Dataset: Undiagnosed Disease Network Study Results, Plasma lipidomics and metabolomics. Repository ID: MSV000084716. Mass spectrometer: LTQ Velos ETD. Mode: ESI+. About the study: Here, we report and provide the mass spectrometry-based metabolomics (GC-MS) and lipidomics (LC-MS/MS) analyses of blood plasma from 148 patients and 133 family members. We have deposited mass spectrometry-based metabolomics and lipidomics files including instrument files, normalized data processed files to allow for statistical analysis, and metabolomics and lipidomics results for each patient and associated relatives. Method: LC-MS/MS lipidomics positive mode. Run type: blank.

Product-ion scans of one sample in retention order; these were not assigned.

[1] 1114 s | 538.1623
505.1024 2.6
417.0341 66.5
416.0365 9.7
415.0352 11.1
400.9972 2.4
361.0259 11.3
359.0287 4.5
357.0663 3.1
346.9738 18.7
345.9779 6.1
344.9758 8.2
343.0151 16.8
342.0200 5.4
341.0166 7.4
328.9629 20.1
327.9658 6.2
326.9632 7.8
301.0586 44.6
300.0618 18.0
299.0609 36.0
283.0481 100.0
282.0514 41.1
281.0509 81.8
239.0945 2.6
225.0584 5.4
223.0659 12.2
222.0839 3.1
221.0843 14.7
207.0307 3.2
167.0552 6.6
151.0413 15.9
150.0441 8.6
149.0623 10.4
149.0446 66.2
148.0639 3.8
147.0654 30.2

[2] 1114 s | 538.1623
521.0230 100.0
505.0889 41.8
504.2296 2.9
301.0346 2.2
283.0434 17.1
282.0635 4.2
281.0394 13.2

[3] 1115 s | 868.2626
851.4843 6.1
850.5036 5.2
833.1122 46.5
831.9784 6.6
819.1562 100.0
818.3909 32.4
783.3466 7.2
731.9434 6.1
596.9964 6.1
580.9564 11.6
580.0104 8.3
507.0833 13.9
506.2459 8.7
505.2029 23.3
504.1252 17.3
449.1127 6.8
447.1023 9.0
446.0419 5.8
433.1147 8.5
432.0878 11.5
431.0851 11.3
430.2644 11.5
373.1258 17.7
372.0502 9.5
371.3904 7.6
359.1087 24.6
358.0176 23.4
357.0199 73.2
356.0984 44.8
355.0512 44.0
343.0410 5.2
341.0630 7.8
288.8083 5.1
282.9266 7.5
281.0314 6.5
269.0828 7.2

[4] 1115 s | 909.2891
900.9633 44.8
900.0854 69.0
895.2993 27.0
892.5063 54.3
891.5518 100.0
890.3474 45.2
880.6398 45.5
877.9172 40.2
867.2782 35.7
865.3281 35.8
862.4749 16.9
852.3647 49.4
841.7841 30.8
823.8669 59.3
820.7449 71.4
793.8864 28.9
791.4208 31.8
786.9579 13.2
773.8778 21.0
767.3802 16.0
765.8580 30.2
747.0510 38.6
724.5496 38.5
723.2797 25.2
686.1335 13.1
685.0214 25.4
651.7039 42.1
610.2705 24.0
598.9239 16.1
567.2996 25.2
562.2724 21.9
537.0470 28.7
430.2718 32.4
343.9192 14.4
296.0851 18.5
259.1661 22.6

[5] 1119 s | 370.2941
353.3128 2.0
352.2983 2.8
339.1978 5.7
314.2854 2.7
285.3391 3.0
259.2398 3.0
257.1910 2.3
246.2599 2.2
243.2598 4.4
233.2487 4.1
217.2361 11.5
215.2524 2.3
199.1299 22.8
189.0382 2.1
154.1329 43.4
149.1369 2.0
147.1488 3.4
123.0138 100.0
119.0472 2.4
98.0962 10.1
95.0902 2.3
81.0546 11.3

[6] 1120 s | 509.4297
509.4289 100.0
492.3899 1.8
491.4286 4.7
478.3708 29.3
465.4508 1.7
451.1574 2.2
449.2050 1.8
357.2597 5.7
356.2967 82.9
154.0690 21.2
123.1054 3.2

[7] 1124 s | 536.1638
415.0365 36.4
359.0284 7.6
355.0696 2.7
344.9761 14.2
341.0176 15.8
326.9655 16.6
299.0614 50.2
281.0511 100.0
239.0951 3.3
225.0430 2.7
223.0636 9.4
221.0843 13.7
167.0555 3.7
149.0448 42.4
147.0656 21.9

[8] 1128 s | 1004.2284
1004.1265 100.0
1003.2401 22.7

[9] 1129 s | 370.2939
353.1708 2.9
352.2013 5.1
339.3791 9.1
327.1944 2.6
311.7751 2.1
310.2430 5.6
288.3060 2.1
285.0664 2.7
271.2710 2.6
259.2490 5.7
258.2352 2.4
257.2027 2.5
247.0184 4.8
244.2911 2.9
243.1869 3.8
234.2804 2.2
229.2450 3.9
217.0360 10.2
199.1262 25.2
190.1928 3.7
189.1600 4.2
161.1674 6.0
154.0667 32.2
149.0684 6.5
123.0153 100.0
98.1026 15.9
95.0778 7.3
81.0920 19.7

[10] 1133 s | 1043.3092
1025.5408 100.0
1023.3435 11.0
999.4046 4.4
987.3845 10.3
959.5521 11.3
958.4330 21.1
925.1937 29.2
910.5523 19.8
889.0308 31.4
860.2999 8.7

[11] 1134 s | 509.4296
492.3353 3.3
491.4394 5.5
479.3314 4.1
478.3846 28.6
357.2903 6.9
356.2584 100.0
155.1063 2.2
154.1257 26.6

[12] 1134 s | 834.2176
429.0880 8.9
415.0364 3.1
371.1008 4.6
359.0280 17.0
355.0691 100.0
341.0171 32.2
299.0609 23.0
297.0814 3.0
285.0093 21.9
281.0507 46.3
266.9986 18.0
225.0426 11.4
223.0634 31.2
221.0839 2.8
207.0321 6.7
149.0445 6.5
147.0655 2.8

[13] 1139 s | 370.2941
370.2928 82.4
352.3077 6.0
339.2659 15.5
311.3466 2.0
285.1330 5.6
257.2286 2.8
254.8869 2.0
247.2003 3.0
246.1921 2.8
234.1152 3.2
217.1956 14.9
204.9043 3.1
199.0615 27.3
178.7859 3.0
161.1108 2.2
154.1459 48.9
123.0102 100.0
81.0701 11.3

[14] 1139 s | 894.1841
683.0067 3.8
668.9544 100.0
652.9235 4.8
608.9869 9.3
594.9364 63.0
534.9695 41.7
475.0036 6.4
460.9505 30.9
418.9946 2.9
415.0343 2.9
400.9838 18.1
359.0276 5.5
355.0694 5.2
344.9748 6.0
341.0173 8.3
326.9654 5.6
299.0613 11.1
285.0096 3.9
281.0507 20.0
266.9980 5.8
239.0945 9.9
225.0425 9.7
221.0840 39.5
207.0326 6.2
167.0552 4.4
149.0447 61.3
147.0654 32.9

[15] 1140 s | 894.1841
877.0174 34.1
860.9811 12.6
859.6597 3.1
859.0231 100.0
845.0045 36.6
770.9996 3.0
756.9996 12.1
682.9644 3.3

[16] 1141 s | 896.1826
710.0900 7.1
670.9541 100.0
669.9470 24.1
668.9523 21.9
662.1262 6.6
621.2421 5.7
596.9340 54.9
596.2977 6.7
595.9341 17.0
594.9380 18.2
579.9365 7.5
536.9680 30.8
535.9717 18.4
534.9684 14.3
481.3953 6.1
477.7336 7.4
462.9459 21.6
461.9491 8.4
401.9828 9.7
388.6826 6.4
375.8121 7.2
346.1285 6.2
337.9825 6.7
281.0517 12.8
241.0953 5.2
241.0873 5.3
222.0848 11.1
221.0841 41.7
198.8148 6.1
159.9051 6.5
150.0436 9.8
149.0444 62.0
147.0654 39.8

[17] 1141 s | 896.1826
878.9046 42.2
863.0642 13.5
861.6436 2.4
860.9094 100.0
846.9798 36.7
845.9368 2.3
788.9537 2.2
772.9844 2.4
758.9792 8.8
757.9208 2.5
684.9512 2.5

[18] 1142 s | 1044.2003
1009.9649 25.6
1009.0047 3.9
993.9831 100.0
906.0518 13.2
831.8268 3.1

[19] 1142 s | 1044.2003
1009.0697 23.4
1008.4568 6.8
992.9402 100.0
904.9446 16.0

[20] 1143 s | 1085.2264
1069.2688 46.7
1067.7401 46.9
1066.8190 73.2
1055.0170 31.9
1049.2911 10.3
1043.2220 57.4
1027.5590 18.2
1026.8834 14.7
1025.4337 58.8
1014.1771 39.4
1003.0903 22.5
1000.6184 50.8
998.0187 100.0
969.4477 18.3
962.3290 12.7
951.5998 19.4
948.6635 25.4
945.8425 26.5
942.8699 42.2
915.1102 9.5
911.9230 65.9
891.1230 23.4
889.6622 32.1
888.0582 6.7
882.3652 10.9
864.2166 16.1
848.6125 28.7
830.5645 13.3
828.5007 20.1
806.6050 26.3
751.1414 36.7
576.4932 13.1
538.8834 18.7
509.0270 30.5
470.7376 9.2
283.2103 23.8

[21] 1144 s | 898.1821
844.2352 16.6
792.3949 16.1
730.2864 16.2
672.9503 100.0
671.9676 36.2
670.9581 33.8
619.5166 13.5
598.9335 54.3
596.9336 44.5
562.9123 14.7
538.9673 24.0
536.9609 20.4
516.1619 14.5
462.9525 24.0
325.3349 14.5
308.2118 14.8
296.7603 16.7
289.3158 15.9
231.8985 14.2
225.0418 20.3
221.0850 28.8
151.0384 14.8
149.0445 83.1
147.0661 32.6
119.1443 13.6

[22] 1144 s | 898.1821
880.9018 55.9
879.5541 2.8
865.0325 12.2
862.9597 100.0
861.4298 3.3
849.0535 33.9
848.1169 4.0
790.9163 7.6
790.0338 5.9
788.9522 2.7
775.0691 13.1
774.0657 2.1
760.9119 6.1
760.0574 2.2
686.8764 2.1

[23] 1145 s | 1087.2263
1069.7372 96.0
1057.2838 27.1
1044.1288 20.7
1030.2040 61.7
1028.8151 100.0
1026.6171 25.1
986.5693 22.9
984.0353 33.7
971.7816 36.1
673.9479 16.3
599.4460 14.5
307.2675 27.3

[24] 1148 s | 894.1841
878.2407 2.0
877.0207 100.0
876.3906 30.7
875.3674 4.6
860.9838 11.7
858.9510 54.0
844.9427 31.3
787.9833 2.1
786.9502 60.4
785.8879 5.9
770.9031 53.8
756.9399 8.5
682.9117 2.5

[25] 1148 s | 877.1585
861.0775 2.1
859.8464 11.2
859.0200 43.2
847.2252 3.3
844.9622 18.8
841.6566 6.0
832.8566 6.3
819.4104 3.4
792.6280 4.9
791.7614 6.4
789.7188 5.8
788.8597 9.9
787.0143 44.8
786.3763 6.7
780.5154 2.4
770.9290 100.0
759.5253 2.4
756.9841 10.9
741.2468 2.8
682.9242 5.8
623.0291 5.0
608.8701 2.0
594.8568 4.7
577.5563 4.3
548.9230 2.2
535.0582 2.2
431.4146 2.6

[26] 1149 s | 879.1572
870.0049 6.7
862.4637 9.3
861.1622 44.8
860.3981 14.0
847.0549 30.3
821.4769 16.4
817.5823 5.0
793.3974 4.6
791.8419 3.3
790.7460 3.9
788.9174 31.0
787.1752 8.1
773.0275 100.0
772.0880 15.1
771.0919 12.7
770.3553 3.6
758.6273 5.2
728.5072 2.9
699.0266 5.3
684.9064 4.2
679.3927 6.2
670.7032 3.0
544.4396 4.0
534.8992 2.1
460.9393 3.5
396.2946 2.6

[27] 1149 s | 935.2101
926.8020 32.7
918.4460 30.8
917.5408 88.6
916.3969 54.7
899.9299 62.0
893.0416 20.3
890.9856 85.8
876.6158 86.3
875.6865 98.0
874.4941 18.3
851.3219 23.2
850.3441 100.0
849.5909 73.3
847.0504 67.7
845.4974 18.8
844.3973 29.8
825.7084 31.9
819.5381 83.9
815.6956 79.3
799.5695 34.9
790.3911 21.0
773.6229 92.2
773.0155 19.8
764.0325 58.4
758.7044 37.7
742.6981 34.5
731.7051 20.0
701.4370 19.3
685.0281 24.4
617.6902 43.3
608.5561 43.4
476.3512 36.7
369.1675 47.2
358.8929 36.5
283.2585 23.9
221.1103 37.4

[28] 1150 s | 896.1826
878.8724 100.0
877.3937 7.9
863.1338 3.0
861.1177 20.1
859.9951 2.0
847.0017 12.8
791.0651 2.5
788.9854 58.0
787.7048 6.6
772.9954 29.3
772.0378 8.3
770.9720 2.4
758.9406 3.7

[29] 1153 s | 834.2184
429.0885 9.2
415.0350 2.2
371.1006 4.8
359.0283 13.4
355.0695 100.0
341.0175 25.0
299.0613 19.7
297.0830 3.3
285.0095 20.2
281.0510 42.0
266.9988 16.7
225.0428 9.9
223.0636 29.0
207.0320 4.8
149.0447 4.4

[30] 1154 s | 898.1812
881.1041 100.0
880.4119 37.1
878.9999 2.3
865.2208 3.3
863.1826 17.7
862.3593 4.3
849.0590 15.5
792.1340 4.2
791.1102 47.2
790.4985 14.0
789.2548 5.4
775.1638 43.3
774.0994 7.8
773.1934 4.5
761.1193 3.0
